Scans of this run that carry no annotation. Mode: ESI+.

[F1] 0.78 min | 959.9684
327.008 17
356.979 12
602.950 13
664.579 23
730.617 8
765.579 8
805.920 17
854.909 16
923.444 7
957.987 12
959.958 100

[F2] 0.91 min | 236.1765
86.097 100
126.032 11
146.010 8
167.910 11
192.062 13
193.943 8
211.932 14
213.919 9
215.011 19

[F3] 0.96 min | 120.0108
96.990 21
120.011 100

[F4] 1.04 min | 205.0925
127.077 10
141.087 11
146.058 10
147.059 6
159.092 7
160.094 15
163.938 7
165.114 12
181.016 8
181.958 11
187.057 11
187.127 8
188.070 100
189.070 10
205.095 32

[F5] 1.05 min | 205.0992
124.070 5
132.094 5
141.961 7
146.059 7
147.067 6
159.089 15
165.115 6
169.079 6
173.003 5
187.138 4
188.070 100
189.075 12
205.100 24

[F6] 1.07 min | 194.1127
135.040 24
194.114 100

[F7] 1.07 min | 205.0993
118.066 7
132.082 20
146.060 9
159.096 10
169.088 13
188.072 100
189.068 8

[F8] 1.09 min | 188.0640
111.044 78
114.972 53
142.121 69
146.055 86
146.957 49
171.067 100
181.952 96

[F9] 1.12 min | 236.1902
86.096 100
90.978 29
175.070 45
193.068 55
212.956 64
215.015 42

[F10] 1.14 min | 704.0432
84.084 10
125.036 15
396.872 13
434.962 7
520.129 10
590.959 5
638.493 7
644.019 100
644.877 7
645.049 10

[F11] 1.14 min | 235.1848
86.098 100
125.030 18
145.020 21
173.082 19
200.153 23
217.105 19
218.108 16
218.947 25

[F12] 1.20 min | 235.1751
82.948 17
86.097 100
87.101 34
109.105 19
123.077 16
125.028 18
173.071 6
175.088 28
192.944 8
193.116 13
193.923 12
210.950 16
217.041 22
217.110 76
233.197 12

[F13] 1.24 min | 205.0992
146.067 11
174.029 13
178.122 8
182.954 7
186.963 12
187.985 6
188.070 100
189.077 7
205.097 18

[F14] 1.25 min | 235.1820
86.095 24
87.099 5
99.077 5
123.038 5
154.933 5
194.950 3
204.981 4
207.036 5
210.984 3
213.919 4
217.111 12
235.178 100

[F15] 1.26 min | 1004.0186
167.075 7
267.106 12
400.834 6
560.931 8
610.727 5
719.217 6
728.822 4
758.772 8
769.951 7
809.019 7
923.019 5
943.726 4
943.989 100
944.991 21
946.008 9
948.424 5

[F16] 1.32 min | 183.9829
95.046 19
97.964 17
107.088 17
109.060 11
113.960 17
131.970 21
142.912 16
159.967 100
160.968 12
167.066 14
173.880 5
177.981 21

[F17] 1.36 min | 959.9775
236.920 78
279.921 33
338.825 85
436.796 100
501.935 62
521.281 89
643.993 38
680.047 67
692.981 58
694.963 45
695.549 22
719.889 42
779.010 40
789.998 36
848.587 29
923.051 33
954.983 23

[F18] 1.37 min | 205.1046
118.941 6
146.045 6
146.058 10
165.117 7
177.963 8
186.956 12
187.094 9
188.072 100
189.068 19
199.042 7

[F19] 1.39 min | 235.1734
86.096 100
125.030 50
139.072 43
192.981 48
207.055 61
218.931 23
230.101 62
231.027 16

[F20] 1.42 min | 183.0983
97.966 8
113.965 18
115.975 20
125.034 15
131.971 20
139.076 19
141.966 24
149.985 26
159.969 100
160.952 5
160.973 20
165.086 14
177.983 21
178.978 8
183.096 56

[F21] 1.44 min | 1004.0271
230.066 14
432.686 4
615.613 4
787.969 8
829.002 5
943.994 100
944.968 12
945.052 5

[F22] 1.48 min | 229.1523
110.104 11
117.073 9
119.972 13
138.992 9
153.027 11
176.971 8
183.111 7
195.023 7
204.972 8
229.153 100

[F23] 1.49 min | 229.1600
99.036 51
118.089 100
141.954 61
159.968 34
185.164 91
186.951 67
195.139 43

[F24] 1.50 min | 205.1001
118.064 5
132.080 6
144.077 8
146.058 5
159.943 8
180.975 6
187.093 7
188.070 100
205.098 23

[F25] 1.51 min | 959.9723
313.160 100
331.212 39
366.944 71
504.835 43
528.815 49
546.960 82
617.083 86
691.951 39
706.007 65
734.985 24
804.738 90
834.134 69
913.467 41
957.958 41

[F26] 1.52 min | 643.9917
231.927 64
262.865 71
297.117 67
393.743 93
583.041 100

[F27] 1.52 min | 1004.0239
283.117 9
310.951 8
511.884 9
565.935 19
616.774 6
669.005 9
706.797 8
719.851 10
738.384 8
776.592 6
784.027 17
944.007 100
944.966 21
945.023 17
945.995 5

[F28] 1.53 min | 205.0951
102.054 5
132.073 6
144.086 11
146.060 19
159.092 7
160.002 4
165.111 7
169.081 5
170.063 5
181.943 5
186.008 6
187.000 5
188.070 100
189.076 12

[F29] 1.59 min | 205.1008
118.065 5
130.048 5
144.077 5
159.098 5
178.966 5
187.099 5
187.134 5
188.071 100
188.958 5
189.072 12
205.098 54

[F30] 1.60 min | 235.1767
86.095 100
100.993 21
121.966 47
125.039 22
136.008 55
173.083 17
192.947 25
193.117 20
212.961 29
217.112 33

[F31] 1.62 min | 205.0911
127.072 5
146.061 20
147.066 4
159.090 13
188.070 100
189.075 6

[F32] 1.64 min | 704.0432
84.080 19
211.141 10
290.989 22
313.808 23
339.187 17
389.939 5
524.063 10
537.748 19
579.995 7
601.850 17
644.010 100
645.012 71
657.023 21
664.069 17

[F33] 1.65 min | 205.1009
83.023 4
146.060 11
165.116 4
170.060 12
188.071 100
189.073 14
205.101 30

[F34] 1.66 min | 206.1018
87.045 4
144.081 10
146.067 4
149.097 4
158.084 5
159.002 7
160.095 7
188.071 100
189.065 5
206.100 13

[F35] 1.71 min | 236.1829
86.098 45
124.117 14
195.069 11
200.976 17
214.921 5
230.009 18
236.186 100

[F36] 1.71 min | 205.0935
144.085 5
146.062 11
170.065 5
188.072 100
189.075 18

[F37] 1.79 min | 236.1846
86.099 35
229.982 27
231.934 43
236.185 100

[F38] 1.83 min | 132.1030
84.957 10
86.093 13
113.959 12
132.102 100

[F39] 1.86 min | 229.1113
118.086 15
119.089 11
139.145 9
140.992 12
165.160 14
183.114 100
184.111 11
187.002 15
204.963 7
205.029 8

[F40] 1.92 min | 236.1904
86.097 100
165.022 12
193.127 51
236.188 72

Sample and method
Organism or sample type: Homo sapiens
Instrument: maXis
Preparation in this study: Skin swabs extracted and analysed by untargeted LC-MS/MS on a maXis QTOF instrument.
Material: skin swab
Clinical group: healthy
Title: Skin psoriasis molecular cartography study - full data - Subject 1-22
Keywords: Skin, Psoriasis
MassIVE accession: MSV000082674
